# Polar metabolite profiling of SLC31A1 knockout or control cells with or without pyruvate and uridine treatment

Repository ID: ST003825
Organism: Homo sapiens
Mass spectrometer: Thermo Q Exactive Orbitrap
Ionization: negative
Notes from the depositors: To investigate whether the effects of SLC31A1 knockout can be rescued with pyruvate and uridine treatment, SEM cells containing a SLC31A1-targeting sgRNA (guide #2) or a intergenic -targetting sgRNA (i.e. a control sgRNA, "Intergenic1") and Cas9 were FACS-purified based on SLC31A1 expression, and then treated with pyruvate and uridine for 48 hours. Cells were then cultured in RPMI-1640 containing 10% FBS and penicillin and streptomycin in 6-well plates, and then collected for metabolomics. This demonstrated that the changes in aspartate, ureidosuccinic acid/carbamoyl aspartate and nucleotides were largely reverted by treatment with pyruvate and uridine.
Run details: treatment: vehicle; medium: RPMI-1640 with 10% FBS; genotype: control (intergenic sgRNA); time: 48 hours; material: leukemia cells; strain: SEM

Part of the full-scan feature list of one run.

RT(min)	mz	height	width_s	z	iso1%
10.13	394.966	9.9e6	3	1	17
10.13	257.982	1.8e6	3	-	-
10.14	94.981	4.9e6	30	-	-
10.19	105.019	9.0e6	17	-	-
10.26	128.035	1.8e6	15	-	-
10.31	105.019	1.5e7	17	1	3
10.34	170.994	2.5e6	12	1	6
10.34	177.004	2.3e6	17	1	4
10.34	395.028	1.5e6	14	1	15
10.39	394.966	9.0e6	3	-	-
10.39	96.970	5.5e6	17	-	-
10.39	115.004	3.1e6	12	1	4
10.39	257.981	1.9e6	3	-	-
10.41	133.014	2.7e7	12	1	4
10.41	349.023	1.9e6	12	1	11
10.49	179.056	1.5e7	14	1	6
10.49	321.047	1.9e6	11	1	11
10.51	393.012	5.4e6	11	1	13
10.57	111.009	2.3e6	14	-	-
10.62	423.023	7.0e7	20	-	-
10.62	422.027	1.7e7	20	-	-
10.62	425.027	2.4e6	20	-	-
10.62	415.037	2.2e6	21	1	14
10.64	135.030	2.2e8	18	1	5
10.64	207.015	4.9e7	17	1	7
10.64	75.009	4.1e6	32	-	-
10.67	424.026	9.8e6	20	-	-
10.67	135.025	1.8e6	6	-	-
10.67	217.036	1.6e6	12	1	10
10.74	363.038	3.0e6	21	1	12
10.76	565.050	3.1e6	12	1	18
10.77	379.033	4.7e6	27	1	14
10.84	402.996	7.6e6	14	1	10
10.97	94.981	4.6e6	21	-	-
11.07	341.073	2.1e6	13	1	11
11.12	118.999	2.0e7	12	1	3
11.12	335.007	6.6e6	12	1	10
11.12	334.011	1.6e6	12	-	-
11.20	402.012	2.3e6	14	1	11
11.25	394.966	9.2e6	3	1	15
11.27	335.043	1.1e7	17	-	-
11.28	94.981	4.4e6	14	-	-
11.28	334.047	2.9e6	16	-	-
11.30	267.036	4.9e6	12	1	9
11.30	88.988	3.9e6	6	-	-
11.32	425.039	3.2e6	11	-	-
11.37	427.054	2.9e6	12	1	14
11.38	165.041	3.2e7	17	1	5
11.38	209.030	1.7e7	17	1	6
11.40	394.966	9.9e6	5	1	17
11.40	423.023	2.2e6	2	-	-
11.40	257.982	1.6e6	5	-	-
11.43	88.988	6.9e7	8	1	2
11.43	147.030	2.0e6	12	-	-
11.46	307.012	4.7e6	12	-	-
11.46	220.940	4.7e6	11	1	4
11.48	88.988	6.5e7	5	1	2
11.56	94.981	3.4e6	12	-	-
11.69	154.014	2.6e6	18	-	-
11.69	96.960	1.8e6	11	-	-
11.71	94.981	3.8e6	6	-	-
11.76	213.982	2.4e6	18	1	8
11.79	442.018	2.7e6	14	1	12
11.84	94.981	3.9e6	8	-	-
11.86	153.997	1.2e8	18	1	7
11.86	123.999	1.7e7	17	1	7
11.86	152.989	5.2e6	17	1	15
11.89	197.987	2.3e8	17	1	8
11.89	191.020	1.3e7	17	1	7
11.89	122.991	2.2e6	17	1	8
11.89	111.009	2.0e6	35	1	8
11.92	106.996	8.3e6	18	1	10
11.92	197.978	1.6e6	14	-	-
11.97	333.047	1.5e6	26	-	-
12.07	363.038	3.8e6	12	-	-
12.07	169.992	1.6e6	293	1	7
12.09	381.049	1.1e7	14	1	12
12.09	380.053	2.6e6	14	-	-
12.15	94.981	4.4e6	51	-	-
12.17	129.019	3.1e6	133	-	-
12.17	173.009	1.9e6	17	-	-
12.17	319.031	1.8e6	14	1	12
12.25	135.030	1.9e6	28	-	-
12.40	198.004	1.9e6	76	1	10
12.45	116.983	4.6e6	20	1	3
12.50	394.966	2.4e7	3	1	18
12.50	306.986	2.8e6	3	1	14
12.50	257.982	2.4e6	3	-	-
12.53	337.042	4.2e6	15	1	12
12.70	347.026	1.0e7	18	1	14
12.74	189.004	4.4e6	15	1	6
12.99	337.042	3.3e6	28	1	13
12.99	135.030	1.7e6	301	-	-
13.10	127.004	4.7e6	23	1	5
13.35	320.063	7.2e6	11	1	12
13.35	302.052	3.5e6	12	1	11
13.64	347.026	3.2e6	20	1	14
14.10	173.105	2.6e6	25	1	6
14.23	94.981	3.6e6	12	-	-
14.41	94.981	3.6e6	6	-	-
14.54	94.981	3.4e6	6	-	-
14.71	410.961	9.4e6	17	1	15
14.82	394.966	1.6e7	3	1	18
14.82	306.986	2.0e6	3	1	14
14.82	257.982	1.6e6	3	-	-
14.88	94.981	3.2e6	5	-	-
15.00	94.981	3.3e6	12	-	-
15.16	94.981	3.2e6	9	-	-
15.57	94.981	3.4e6	12	-	-
15.75	94.981	3.2e6	6	-	-
16.17	94.981	3.3e6	23	-	-
16.27	94.981	3.2e6	6	-	-
16.56	94.981	3.3e6	19	-	-
16.87	94.981	3.2e6	6	-	-
17.13	94.981	3.1e6	12	-	-
17.31	94.981	3.1e6	8	-	-
17.62	100.986	5.6e6	8	-	-
17.64	94.981	3.7e6	18	-	-
17.77	94.981	4.3e6	6	-	-
17.79	202.953	2.5e6	29	-	-
17.84	269.958	3.4e6	28	1	6
17.84	270.942	3.0e6	28	-	-
17.84	310.935	2.4e6	28	-	-
17.84	376.907	2.3e6	26	-	-
17.84	652.792	2.1e6	22	-	-
17.86	559.816	3.3e6	18	-	-
17.86	203.987	2.0e6	31	-	-
17.86	368.384	1.7e6	22	1	8
17.89	314.900	2.5e6	23	-	-
17.89	144.976	1.7e6	22	-	-
17.91	162.960	8.7e7	31	-	-
17.91	228.932	7.9e7	29	-	-
17.91	400.869	5.9e7	23	1	5
17.91	334.897	5.3e7	26	1	4
17.91	294.904	4.6e7	27	1	3
17.91	122.968	3.5e7	35	-	-
17.91	188.939	3.5e7	32	1	2
17.91	268.924	2.4e7	28	1	3
17.91	440.861	2.3e7	24	1	5
17.91	347.886	2.1e7	23	1	4
17.91	367.883	2.0e7	22	1	6
17.91	612.800	1.6e7	22	-	-
17.91	100.986	1.1e7	38	-	-
17.91	824.730	9.7e6	19	1	10
17.91	718.765	6.8e6	20	1	9
17.91	930.694	4.7e6	19	1	14
17.91	665.781	4.2e6	19	-	-
17.91	632.796	4.0e6	19	-	-
17.91	738.760	3.6e6	16	1	14
17.91	685.779	3.4e6	18	-	-
17.91	771.749	3.4e6	15	1	12
17.91	80.012	2.9e6	21	-	-
17.91	844.728	2.1e6	16	1	10
17.91	309.951	1.9e6	26	-	-
17.91	579.812	1.9e6	16	-	-
17.91	348.388	1.7e6	22	2	47
17.91	401.370	1.7e6	19	-	-
17.93	293.920	1.7e6	27	-	-
17.94	506.832	1.5e7	23	-	-
17.94	166.958	1.3e7	35	-	-
17.94	546.824	8.6e6	23	1	6
17.94	204.971	4.1e6	29	1	4
17.94	145.984	3.1e6	34	-	-
17.94	791.744	2.1e6	18	-	-
17.94	416.900	1.8e6	25	1	8
17.96	229.935	2.0e6	28	-	-
18.03	94.981	4.0e6	22	-	-
18.21	138.942	2.5e6	6	-	-
18.23	350.871	4.7e6	12	-	-
18.23	416.842	4.4e6	12	1	5
18.23	456.835	2.2e6	12	1	6
18.28	244.906	9.0e6	18	-	-
18.28	310.878	6.3e6	13	1	3
18.31	204.913	9.2e6	27	1	2
18.31	178.934	5.4e6	27	-	-
18.33	366.845	2.1e6	17	1	3
18.33	432.816	1.8e6	15	1	7
18.36	95.986	1.6e6	10	-	-
18.38	326.852	2.7e6	21	1	4
18.38	260.880	3.8e6	21	1	3
18.41	220.887	5.5e6	21	1	3
18.41	138.942	4.7e6	23	-	-
18.41	182.932	2.8e6	30	-	-
18.43	95.986	1.8e6	20	-	-
18.43	139.976	1.6e6	23	-	-
18.46	116.960	4.1e6	29	1	1
18.81	94.981	3.0e6	20	-	-
19.15	94.981	2.7e6	5	-	-
19.46	94.981	2.7e6	14	-	-
19.62	94.981	2.6e6	6	-	-
19.80	94.981	2.8e6	17	-	-
